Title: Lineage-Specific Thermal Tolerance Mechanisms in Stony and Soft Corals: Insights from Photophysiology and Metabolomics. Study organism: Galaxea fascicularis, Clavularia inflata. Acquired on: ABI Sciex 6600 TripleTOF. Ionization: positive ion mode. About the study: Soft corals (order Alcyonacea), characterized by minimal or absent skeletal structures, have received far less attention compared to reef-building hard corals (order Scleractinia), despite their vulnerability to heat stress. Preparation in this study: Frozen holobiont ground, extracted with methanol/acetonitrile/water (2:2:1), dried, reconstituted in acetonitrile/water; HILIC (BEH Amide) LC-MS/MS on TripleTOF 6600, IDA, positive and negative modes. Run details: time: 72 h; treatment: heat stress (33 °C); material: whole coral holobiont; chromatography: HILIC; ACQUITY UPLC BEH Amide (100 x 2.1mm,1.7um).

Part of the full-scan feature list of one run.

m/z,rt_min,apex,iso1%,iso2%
460.378,0.63,2.5e7,-,-
470.418,0.63,2.3e7,-,-
383.145,0.63,2.3e7,-,-
500.395,0.63,2.0e7,-,-
424.357,0.63,2.0e7,-,-
442.368,0.63,2.0e7,-,-
455.316,0.63,1.6e7,32,-
473.326,0.63,1.4e7,31,-
441.337,0.65,6.8e8,32,5
165.091,0.65,5.9e8,12,-
349.274,0.65,5.8e8,26,3
377.305,0.65,5.1e8,26,4
494.384,0.65,3.5e8,32,6
459.348,0.65,1.9e8,32,7
362.269,0.65,9.8e7,25,107
381.300,0.65,8.7e7,25,-
440.353,0.65,7.8e7,-,-
458.363,0.65,7.5e7,29,-
476.374,0.65,7.3e7,31,14
217.122,0.65,6.7e7,13,-
423.326,0.65,5.7e7,18,-
420.275,0.65,5.5e7,25,-
321.243,0.65,4.6e7,-,-
475.342,0.65,3.3e7,29,-
382.274,0.65,3.0e7,-,-
205.122,0.65,2.6e7,-,-
232.170,0.65,2.6e7,18,-
542.426,0.65,2.4e7,-,-
137.096,0.65,2.0e7,-,-
538.375,0.65,1.9e7,-,-
375.290,0.65,1.9e7,-,-
199.107,0.65,1.8e7,-,-
363.289,0.65,1.7e7,-,-
425.244,0.65,1.6e7,-,-
586.453,0.65,1.5e7,-,-
289.253,0.65,1.5e7,-,-
438.358,0.65,1.4e7,30,-
518.385,0.65,1.4e7,-,-
409.331,0.65,1.3e7,-,-
206.154,0.65,1.3e7,-,-
383.279,0.66,1.6e8,24,-
367.284,0.66,1.3e8,23,-
333.243,0.66,1.2e8,19,-
407.292,0.66,1.0e8,27,6
395.316,0.66,7.6e7,23,-
436.270,0.66,7.5e7,-,-
295.238,0.66,7.4e7,-,-
607.436,0.66,7.2e7,-,-
331.227,0.66,5.7e7,20,-
411.311,0.66,5.6e7,-,-
246.097,0.66,4.9e7,10,-
335.258,0.66,4.1e7,-,-
565.245,0.66,3.5e7,41,-
98.984,0.66,3.0e7,-,-
347.258,0.66,2.8e7,-,-
359.258,0.66,2.6e7,-,-
331.263,0.66,2.5e7,-,-
379.261,0.66,2.3e7,-,-
393.277,0.66,2.2e7,23,93
359.295,0.66,1.6e7,-,-
337.274,0.66,1.5e7,22,-
155.010,0.66,1.5e7,-,-
317.211,0.66,1.5e7,-,-
168.066,0.66,1.5e7,-,-
319.227,0.66,1.5e7,-,-
590.427,0.66,1.4e7,29,-
250.180,0.66,1.3e7,-,-
634.455,0.67,1.4e7,-,-
734.557,0.68,1.9e7,45,16
406.259,0.68,1.3e7,-,-
272.201,0.69,3.0e7,18,-
224.165,0.71,1.5e7,-,-
330.337,0.72,4.4e7,24,-
302.305,0.77,3.3e7,19,-
372.384,0.78,1.8e8,25,4
358.368,0.79,9.6e7,24,3
344.352,0.80,1.3e8,23,3
633.452,0.80,2.8e7,-,-
812.531,0.80,2.6e7,59,-
635.467,0.80,2.3e7,44,14
814.545,0.80,2.2e7,51,16
436.269,0.81,4.8e7,26,4
607.436,0.82,8.5e7,44,-
333.242,0.82,7.5e7,25,-
786.515,0.82,6.7e7,55,-
609.451,0.82,5.2e7,44,-
788.529,0.82,4.1e7,46,-
335.258,0.82,2.8e7,21,-
611.467,0.82,1.7e7,45,-
99.055,0.82,1.5e7,-,-
274.274,0.83,1.5e8,18,2
318.300,0.83,3.9e7,20,-
305.211,0.84,1.5e7,-,-
411.311,0.85,1.1e8,26,-
377.305,0.87,1.4e8,28,4
395.316,0.88,8.6e7,27,3
359.295,0.88,1.4e7,28,-
295.238,0.90,4.4e7,19,-
277.180,0.90,1.9e7,20,-
383.279,0.91,2.0e8,26,4
381.300,0.91,5.7e7,26,6
349.274,0.92,2.2e8,24,3
367.284,0.93,1.5e8,26,3
331.263,0.93,2.2e7,22,-
365.269,0.96,1.7e7,26,-
165.091,0.97,2.3e7,9,-
246.097,1.00,4.0e7,11,-
321.242,1.00,1.7e7,23,-
612.409,1.00,1.6e7,30,6
339.253,1.04,1.8e7,23,-
438.358,1.04,1.4e7,25,-
97.076,1.07,1.4e7,-,-
110.071,1.11,1.3e7,7,-
330.337,1.14,6.9e7,20,3
98.984,1.14,1.4e7,-,-
407.292,1.15,7.1e7,24,4
424.319,1.15,1.3e7,25,-
872.603,1.17,1.1e8,60,21
302.305,1.19,5.7e7,21,2
138.055,1.24,2.1e7,10,-
379.261,1.24,1.4e7,24,-
99.055,1.25,1.5e7,-,-
84.045,1.25,1.4e7,-,-
126.055,1.25,1.4e7,8,-
204.087,1.26,6.2e7,-,-
186.076,1.26,1.8e7,-,-
274.274,1.27,6.6e8,18,2
548.416,1.28,1.5e7,33,10
318.300,1.31,1.2e8,21,2
386.399,1.32,1.8e7,27,-
372.384,1.33,2.8e8,26,3
798.628,1.33,2.6e7,-,-
358.368,1.35,1.7e8,23,3
783.610,1.35,2.5e7,-,-
362.326,1.35,2.2e7,-,-
124.087,1.35,1.4e7,-,-
344.352,1.38,2.4e8,22,3
246.243,1.38,3.1e7,15,-
807.572,1.38,1.9e7,-,-
808.582,1.41,2.3e7,47,-
99.055,1.41,1.6e7,5,-
97.076,1.44,1.4e7,-,-
768.590,1.45,8.3e7,-,-
806.569,1.45,3.6e7,-,-
83.060,1.45,2.3e7,-,-
734.556,1.46,1.3e7,53,15
572.504,1.47,1.5e7,45,-
769.593,1.51,4.2e7,32,-
218.211,1.55,2.6e7,13,-
782.568,1.56,5.4e7,48,-
99.055,1.56,1.5e7,-,-
800.603,1.57,4.6e8,55,16
88.956,1.57,2.1e7,-,-
97.076,1.58,1.4e7,-,-
803.613,1.65,1.7e7,-,-
99.055,1.68,1.5e7,-,-
367.284,1.72,2.5e7,24,-
349.274,1.72,1.5e7,22,-
97.076,1.72,1.4e7,-,-
546.400,1.75,2.2e7,33,-
784.581,1.84,3.1e7,51,-
758.569,1.89,1.7e8,45,-
760.584,1.89,1.2e8,44,12
533.272,1.89,2.4e7,29,-
756.553,1.89,2.2e7,48,-
313.274,1.89,1.3e7,26,-
349.237,1.90,1.3e8,24,-
188.092,1.90,1.0e8,8,-
351.253,1.90,7.1e7,22,2
170.081,1.90,6.2e7,9,-
257.190,1.90,4.3e7,19,-
528.317,1.90,3.0e7,31,-
259.206,1.90,1.9e7,24,-
239.179,1.90,1.3e7,24,-
118.123,1.92,1.0e8,-,-
766.619,1.93,2.0e7,51,-
732.553,1.93,1.4e7,48,-
385.164,1.94,1.5e7,18,-
119.126,1.95,1.7e7,-,-
955.640,1.95,1.4e7,56,-
100.112,1.97,2.4e7,-,-
598.429,1.97,2.2e7,36,8
198.079,1.98,1.5e9,6,4
118.123,1.98,3.1e8,7,-
315.195,1.98,1.4e8,13,4
220.061,1.98,6.0e7,6,5
614.206,1.98,2.5e7,23,17
576.447,1.98,2.1e7,38,-
417.134,1.98,1.9e7,16,-
236.035,2.00,2.1e7,8,12
144.066,2.02,1.5e7,-,-
710.557,2.02,1.3e7,52,-
204.087,2.03,1.6e8,9,-
570.398,2.03,6.5e7,31,8
138.055,2.03,5.4e7,7,-
548.416,2.03,5.1e7,34,7
186.076,2.03,4.5e7,9,-
126.055,2.03,3.9e7,7,-
84.044,2.03,3.8e7,6,-
154.053,2.04,1.6e7,-,-
136.087,2.07,2.2e7,10,-
83.060,2.07,1.7e7,-,-
828.611,2.09,1.8e7,52,-
99.055,2.11,1.6e7,-,-
361.245,2.13,8.1e7,-,-
704.582,2.13,3.7e7,52,-
362.248,2.16,1.7e7,-,-
706.597,2.16,1.3e7,47,-
702.567,2.17,2.1e7,52,-
692.582,2.17,2.1e7,44,-
694.598,2.17,1.7e7,46,-
99.055,2.17,1.5e7,-,-
716.583,2.17,1.4e7,46,-
678.567,2.21,2.7e7,46,-
680.582,2.23,2.8e7,48,-
664.552,2.23,2.1e7,45,-
682.598,2.24,5.3e7,46,13
726.567,2.24,1.5e7,51,-
668.583,2.25,7.5e7,43,11
666.567,2.25,3.9e7,47,-
636.521,2.25,1.5e7,45,-
650.536,2.26,2.8e7,46,-
654.567,2.27,1.1e8,46,12
652.551,2.27,4.8e7,44,-
640.551,2.28,8.8e7,42,10
698.535,2.28,1.7e7,52,-
878.568,2.30,4.5e7,54,18
624.520,2.30,3.4e7,-,-
638.536,2.31,5.1e7,-,-
612.520,2.31,4.0e7,40,9
872.603,2.32,7.4e8,60,20
626.536,2.32,1.0e8,44,10
96.956,2.32,3.3e7,-,-
910.712,2.32,2.1e7,51,19
97.068,2.32,1.9e7,-,-
88.514,2.34,3.2e7,-,-
846.586,2.34,2.7e7,54,23
792.590,2.34,1.4e7,48,-
796.621,2.35,8.9e8,52,14
794.605,2.35,6.7e7,55,-
818.603,2.35,3.4e7,48,21
834.602,2.35,2.2e7,55,-
88.625,2.35,2.1e7,-,-
782.606,2.36,1.9e8,51,11
810.599,2.36,7.0e7,49,-
184.073,2.36,6.6e7,6,-
806.568,2.36,6.2e7,50,-
808.581,2.36,4.3e7,52,-
820.571,2.36,3.7e7,53,-
88.956,2.36,3.7e7,-,-
828.636,2.36,1.8e7,46,-
768.590,2.37,3.3e8,50,15
824.603,2.37,2.4e7,45,-
752.558,2.37,2.1e7,47,22
85.399,2.37,1.4e7,-,-
800.603,2.38,2.0e9,54,17
782.568,2.38,1.0e8,44,-
88.956,2.38,8.9e7,-,-
89.068,2.38,5.0e7,-,-
766.574,2.38,3.2e7,48,-
822.585,2.38,1.7e7,48,-
89.179,2.38,1.3e7,-,-
742.574,2.39,2.1e7,52,-
776.603,2.40,2.2e7,54,12
786.600,2.42,1.5e8,49,-
784.581,2.42,6.6e7,49,-
772.575,2.42,4.5e7,51,-
774.592,2.42,3.5e7,42,-
744.588,2.42,2.4e7,49,-
780.552,2.42,1.7e7,52,-
758.569,2.44,3.7e8,46,-
760.584,2.44,3.1e8,44,13
756.553,2.44,4.1e7,50,-
832.593,2.44,1.9e7,53,44
84.286,2.44,1.7e7,-,-
302.305,2.44,1.3e7,28,-
746.566,2.45,1.5e7,46,63
812.616,2.46,5.9e7,45,-
732.554,2.46,3.1e7,45,-
734.569,2.47,2.4e7,44,-
258.279,2.47,1.3e7,-,-
842.590,2.48,3.4e7,55,-
758.630,2.48,1.6e7,50,-
274.274,2.49,1.8e8,17,-
704.582,2.49,1.1e8,48,-
730.599,2.49,3.5e7,47,-
732.614,2.49,3.3e7,46,19
776.581,2.49,2.9e7,56,-
252.109,2.49,1.5e7,10,-
706.597,2.50,4.0e7,37,-
728.582,2.50,1.6e7,51,-
778.595,2.50,1.4e7,41,-
692.582,2.52,5.7e7,50,-
828.612,2.52,4.8e7,56,17
716.583,2.52,3.3e7,55,-
286.310,2.52,2.7e7,19,-
718.598,2.52,1.8e7,49,-
268.300,2.52,1.6e7,-,-
702.567,2.53,6.0e7,48,-
694.598,2.53,5.3e7,45,-
230.248,2.54,6.9e7,15,-
690.566,2.54,2.1e7,49,-
700.550,2.54,1.9e7,55,-
714.567,2.54,1.7e7,53,-
826.595,2.54,1.7e7,54,-
678.567,2.55,8.0e7,45,-
680.582,2.55,7.9e7,46,-
664.552,2.55,5.8e7,49,-
710.629,2.55,3.0e7,46,-
676.551,2.55,2.7e7,49,-
666.567,2.56,1.1e8,46,-
696.613,2.56,5.8e7,46,13
708.613,2.56,2.3e7,48,-
648.520,2.56,1.9e7,44,-
662.536,2.56,1.5e7,45,-
682.598,2.57,1.9e8,45,11
726.567,2.57,3.7e7,50,-
668.583,2.58,2.1e8,43,10
650.536,2.58,7.3e7,45,-
636.521,2.58,4.1e7,53,-
712.550,2.58,2.0e7,50,-
104.107,2.58,1.8e7,-,-
184.064,2.59,9.3e7,5,4
165.051,2.59,3.0e7,10,16
140.002,2.59,2.1e7,-,-
127.087,2.59,1.9e7,-,-
688.551,2.59,1.9e7,59,-
181.028,2.59,1.4e7,-,-
654.567,2.60,3.5e8,43,11
652.551,2.60,1.3e8,44,-
698.535,2.60,5.3e7,47,-
72.730,2.60,1.6e7,-,-
640.551,2.62,2.6e8,42,10
612.520,2.62,1.2e8,39,9
196.064,2.62,1.0e8,7,5
624.520,2.62,1.0e8,40,-
800.605,2.62,3.0e7,52,17
622.505,2.62,2.3e7,37,-
626.536,2.63,4.3e8,40,9
638.536,2.63,1.6e8,42,-
674.536,2.63,2.8e7,52,-
116.107,2.63,2.6e7,7,-
610.504,2.63,1.6e7,39,-
776.640,2.64,2.1e7,48,18
844.605,2.64,1.8e7,51,13
636.499,2.64,1.8e7,-,-
979.540,2.65,2.7e7,51,-
635.467,2.66,1.1e8,47,12
633.452,2.66,9.9e7,45,-
974.584,2.66,8.1e7,61,-
359.258,2.66,5.6e7,28,-
331.227,2.66,4.7e7,21,-
748.609,2.66,2.8e7,51,24
333.243,2.67,1.1e8,24,2
976.598,2.67,1.0e8,56,22
598.505,2.67,3.6e7,43,10
981.554,2.67,3.1e7,55,20
722.593,2.68,2.1e7,44,-
650.440,2.68,1.5e7,38,13
609.452,2.69,1.1e8,42,-
950.583,2.69,8.5e7,56,-
607.436,2.69,6.4e7,43,-
948.568,2.69,5.5e7,61,-
720.578,2.69,5.4e7,44,-
335.258,2.69,2.6e7,26,-
694.562,2.69,2.6e7,42,-
953.524,2.69,2.1e7,51,-
668.547,2.69,1.7e7,38,-
613.482,2.69,1.5e7,45,-
611.467,2.70,4.2e7,41,-
955.539,2.70,3.5e7,57,-
696.577,2.70,2.2e7,-,-
710.593,2.70,1.4e7,47,-
682.562,2.72,1.6e7,44,-
708.578,2.72,1.3e7,47,-
456.405,2.74,2.0e7,31,-
136.062,2.76,1.6e8,6,-
212.059,2.76,8.5e7,6,4
521.330,2.77,4.0e7,31,5
450.358,2.80,2.1e7,31,-
579.283,2.81,1.6e7,29,-
428.374,2.82,2.0e7,28,-
313.274,2.82,1.9e7,21,-
188.139,2.87,1.0e8,8,-
400.342,2.88,4.8e7,27,4
607.183,2.88,2.0e7,41,19
137.046,2.89,7.4e8,5,-
644.453,2.89,4.0e8,43,10
71.606,2.89,1.9e7,-,-
105.070,2.90,2.0e7,-,-
105.070,2.93,4.1e7,9,-
180.102,2.95,3.7e7,11,-
703.575,2.97,4.2e7,44,11
268.104,2.97,1.6e7,10,-
132.102,3.00,5.8e7,6,-
562.374,3.02,4.4e9,36,8
578.369,3.03,2.1e7,51,11
178.134,3.03,1.4e7,-,-
518.405,3.04,2.6e7,31,-
466.352,3.06,1.3e7,34,-
